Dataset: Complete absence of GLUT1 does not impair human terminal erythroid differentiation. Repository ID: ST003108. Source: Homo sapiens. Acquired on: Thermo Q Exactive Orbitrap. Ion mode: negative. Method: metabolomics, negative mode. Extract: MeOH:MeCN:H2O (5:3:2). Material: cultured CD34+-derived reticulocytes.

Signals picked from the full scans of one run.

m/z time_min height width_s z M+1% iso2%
381.0473 1.82 1.6e4 5 - - -
329.0469 1.82 1.4e4 6 - - -
375.0524 1.82 1.4e4 6 - - -
222.0654 1.82 1.2e4 5 - - -
359.0655 1.82 1.1e4 8 - - -
329.1088 1.82 1.1e4 5 - - -
359.0109 1.82 1.0e4 5 - - -
375.0402 1.82 9.7e3 7 - - -
315.0751 1.82 9.3e3 15 - - -
389.0681 1.82 9.2e3 5 - - -
146.9818 1.82 9.0e3 9 - - -
376.2257 1.82 9.0e3 6 - - -
321.0261 1.82 8.8e3 5 - - -
324.0550 1.82 8.6e3 5 - - -
435.0194 1.82 8.0e3 4 - - -
556.3219 1.82 7.8e3 6 - - -
171.0263 1.82 7.6e3 9 - - -
134.9565 1.82 6.5e3 4 - - -
639.1279 1.82 6.3e3 11 - - -
280.1631 1.82 5.7e3 6 - - -
323.0388 1.82 5.7e3 5 - - -
209.0037 1.82 5.6e3 6 - - -
409.1710 1.82 4.9e3 3 - - -
99.0436 1.82 4.8e3 8 - - -
87.0184 1.82 4.6e3 6 - - -
184.9590 1.82 4.1e3 3 - - -
194.9049 1.82 6.5e4 11 - - -
255.2326 1.82 6.4e4 21 - - -
102.9553 1.82 5.8e4 9 - - -
94.9790 1.82 5.7e4 13 - - -
161.0991 1.82 5.4e4 9 1 9 -
135.0438 1.82 4.0e4 3 - - -
593.1221 1.82 4.0e4 15 1 56 41
554.3460 1.82 3.9e4 4 1 31 -
84.9891 1.82 3.0e4 21 - - -
171.0189 1.82 3.0e4 24 - - -
291.1600 1.82 2.9e4 2 - - -
276.0535 1.82 2.9e4 5 - - -
141.0908 1.82 2.8e4 5 - - -
172.9569 1.82 2.6e4 11 - - -
116.9710 1.82 2.5e4 8 - - -
180.9720 1.82 2.3e4 8 - - -
530.3013 1.82 2.3e4 4 - - -
94.9235 1.82 2.1e4 9 - - -
307.0525 1.82 2.1e4 7 - - -
197.0782 1.82 2.0e4 2 - - -
194.9878 1.82 1.9e4 8 - - -
171.1379 1.82 1.8e4 15 - - -
743.1394 1.82 1.7e4 16 1 74 61
227.2010 1.82 1.7e4 13 - - -
131.0700 1.82 1.7e4 13 - - -
297.0649 1.82 1.7e4 6 - - -
608.3183 1.82 1.6e4 5 1 33 -
461.1159 1.82 1.6e4 14 - - -
174.8861 1.82 1.5e4 10 - - -
557.3197 1.82 1.1e4 4 - - -
487.1484 1.82 1.1e4 4 - - -
154.9461 1.82 9.6e3 11 - - -
622.3342 1.82 9.4e3 5 - - -
95.0235 1.82 9.3e3 15 - - -
503.1081 1.82 9.2e3 7 - - -
185.1537 1.82 8.4e3 14 - - -
241.1805 1.82 8.2e3 9 - - -
159.0651 1.82 7.9e3 14 - - -
278.0507 1.82 7.6e3 5 - - -
389.0135 1.82 7.6e3 4 - - -
100.0025 1.82 7.2e3 8 - - -
163.0389 1.82 7.0e3 5 - - -
343.0620 1.82 6.9e3 4 - - -
213.1853 1.82 6.9e3 13 - - -
101.9793 1.82 6.1e3 8 - - -
612.2608 1.82 5.9e3 3 - - -
139.0751 1.82 5.9e3 9 - - -
241.2168 1.82 5.8e3 15 - - -
181.0707 1.82 5.6e3 12 - - -
521.0824 1.82 5.5e3 12 - - -
130.0859 1.82 5.2e3 3 - - -
683.1721 1.82 5.1e3 4 - - -
169.0108 1.82 4.6e3 4 - - -
477.2233 1.82 4.1e3 2 - - -
141.0156 1.83 4.3e4 9 - - -
310.1636 1.83 3.5e4 2 - - -
119.9455 1.83 3.5e4 10 - - -
87.0072 1.83 3.4e4 13 - - -
92.9264 1.83 3.1e4 9 - - -
267.0725 1.83 3.1e4 6 - - -
435.2021 1.83 2.9e4 2 - - -
115.0386 1.83 2.7e4 15 - - -
104.9523 1.83 2.4e4 9 - - -
75.0071 1.83 2.1e4 15 - - -
142.9739 1.83 1.8e4 5 - - -
301.0055 1.83 1.6e4 2 - - -
302.0731 1.83 1.5e4 5 - - -
128.0339 1.83 1.4e4 13 - - -
164.0706 1.83 1.3e4 2 - - -
480.3091 1.83 1.2e4 7 - - -
143.9901 1.83 1.1e4 8 - - -
103.0385 1.83 1.0e4 14 - - -
195.9049 1.83 9.0e3 12 - - -
118.9681 1.83 9.0e3 8 - - -
279.0480 1.83 8.6e3 3 - - -
507.1207 1.83 8.1e3 14 - - -
532.2985 1.83 7.3e3 3 - - -
118.0284 1.83 6.9e3 13 - - -
161.0444 1.83 6.8e3 12 - - -
169.0648 1.83 6.7e3 16 - - -
131.0336 1.83 6.6e3 4 - - -
114.0181 1.83 6.5e3 6 - - -
595.1000 1.83 6.3e3 10 - - -
118.9296 1.83 6.1e3 8 - - -
142.0497 1.83 5.6e3 11 - - -
72.0075 1.83 5.6e3 19 - - -
150.0007 1.83 5.0e3 9 - - -
329.2333 1.84 2.5e4 3 - - -
237.1493 1.84 2.3e4 4 - - -
150.0079 1.84 1.7e4 3 - - -
213.0550 1.84 1.5e4 3 - - -
212.0450 1.84 1.3e4 2 - - -
74.9893 1.84 1.2e4 4 - - -
213.0424 1.84 1.0e4 2 - - -
256.8461 1.84 5.8e3 12 - - -
156.0655 1.84 5.4e3 5 - - -
190.0137 1.84 5.3e3 11 - - -
237.1126 1.85 3.0e4 4 - - -
267.1602 1.85 2.3e4 5 - - -
201.9053 1.85 2.2e4 9 - - -
182.9876 1.85 2.0e4 5 - - -
184.9150 1.85 1.6e4 9 - - -
121.9426 1.85 1.4e4 9 - - -
137.0230 1.85 1.1e4 22 - - -
300.0256 1.85 1.0e4 3 - - -
295.1373 1.85 9.6e3 2 - - -
134.0233 1.85 8.0e3 5 - - -
347.0463 1.85 6.6e3 8 - - -
170.9432 1.85 4.8e3 6 - - -
146.9646 1.86 6.2e4 8 - - -
221.1211 1.86 5.2e4 5 - - -
225.0071 1.86 4.8e4 5 - - -
299.0264 1.86 4.5e4 3 - - -
129.9744 1.86 3.5e4 9 - - -
242.0375 1.86 3.4e4 3 - - -
283.1035 1.86 3.2e4 8 - - -
243.0354 1.86 2.9e4 3 - - -
191.1068 1.86 2.1e4 2 - - -
329.1149 1.86 1.4e4 3 - - -
174.0008 1.86 9.7e3 6 - - -
446.2283 1.86 8.5e3 6 - - -
262.9758 1.86 7.9e3 9 - - -
111.0185 1.86 7.5e3 15 - - -
297.1196 1.86 6.9e3 8 - - -
127.0387 1.86 5.9e3 12 - - -
176.8832 1.86 5.8e3 8 - - -
251.1285 1.87 4.5e4 2 - - -
263.1284 1.87 1.6e4 3 - - -
349.2037 1.87 1.1e4 9 - - -
232.9242 1.87 7.9e3 14 - - -
204.1102 1.87 5.9e3 3 - - -
566.3460 1.87 6.1e4 3 1 31 -
345.0497 1.87 6.0e4 8 1 17 -
271.1087 1.87 5.3e4 2 - - -
136.0390 1.87 4.5e4 3 - - -
155.0701 1.87 3.6e4 3 - - -
263.1650 1.87 2.1e4 3 - - -
309.1530 1.87 1.7e4 2 - - -
99.9241 1.87 1.7e4 13 - - -
335.0210 1.87 1.3e4 6 - - -
580.3617 1.87 8.8e3 2 - - -
253.1442 1.88 5.6e4 2 - - -
239.0668 1.88 5.6e4 1 - - -
333.1353 1.88 5.4e4 1 - - -
365.1402 1.88 5.1e4 2 - - -
385.1869 1.88 4.6e4 1 - - -
261.0253 1.88 3.1e4 11 - - -
311.1500 1.88 2.9e4 2 - - -
117.0542 1.88 9.4e3 15 - - -
371.0840 1.88 7.4e3 6 - - -
419.2468 1.88 7.2e3 9 - - -
251.1126 1.88 6.0e3 8 - - -
234.9755 1.88 5.6e3 4 - - -
307.1554 1.89 3.8e4 2 - - -
402.1765 1.89 3.4e4 2 - - -
235.0971 1.89 2.9e4 2 - - -
253.0929 1.89 2.5e4 9 - - -
321.1739 1.89 2.4e4 2 - - -
205.1065 1.89 2.2e4 9 - - -
315.0984 1.89 1.8e4 2 - - -
337.1654 1.89 1.6e4 2 - - -
359.1475 1.89 1.4e4 2 - - -
568.3618 1.89 1.4e4 14 - - -
132.8664 1.89 1.4e4 6 - - -
406.2716 1.89 1.0e4 7 - - -
450.1303 1.89 1.0e4 4 - - -
271.1550 1.89 9.4e3 3 - - -
179.0551 1.89 8.2e3 11 - - -
373.2413 1.89 7.8e3 9 - - -
417.2308 1.89 7.4e3 8 - - -
88.0024 1.89 7.3e3 11 - - -
529.2782 1.89 6.0e3 8 - - -
140.9847 1.89 4.8e3 6 - - -
306.0956 1.90 5.4e4 2 - - -
